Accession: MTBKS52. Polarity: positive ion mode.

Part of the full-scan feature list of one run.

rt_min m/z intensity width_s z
17.34 265.955 9.3e1 19 -
17.34 636.583 1.2e2 16 1
17.35 652.607 8.7e1 18 -
17.36 634.572 1.2e2 9 -
17.36 676.608 9.4e1 16 -
17.36 552.506 9.0e1 33 -
17.37 226.947 1.0e2 13 -
17.40 596.559 9.7e1 16 -
17.40 664.605 9.5e1 26 -
17.40 578.525 9.0e1 5 -
17.42 594.548 1.1e2 22 -
17.43 1572.886 4.8e2 2 -
17.43 613.439 4.6e2 3 -
17.43 813.424 1.7e2 4 -
17.43 726.400 1.1e2 3 -
17.44 798.454 4.5e3 3 1
17.44 771.401 1.2e3 3 1
17.44 792.496 1.2e3 3 1
17.44 731.375 8.6e2 3 1
17.44 691.346 7.0e2 3 1
17.44 865.431 4.7e2 4 1
17.44 753.343 3.7e2 3 1
17.44 821.470 3.6e2 6 1
17.44 833.397 2.1e2 3 1
17.44 806.503 1.6e2 3 -
17.44 1021.546 1.4e2 6 1
17.44 765.381 1.2e2 3 -
17.44 904.433 1.2e2 4 -
17.44 794.366 1.2e2 4 -
17.44 1574.896 1.1e2 3 -
17.45 648.586 1.1e2 30 -
17.47 606.544 1.1e2 27 -
17.47 624.583 9.2e1 24 -
17.48 620.565 1.1e2 11 -
17.48 568.534 8.4e1 24 -
17.49 650.596 9.6e1 22 -
17.50 610.568 9.4e1 3 -
17.51 608.562 1.1e2 21 -
17.51 644.555 8.7e1 24 1
17.53 622.573 1.1e2 15 -
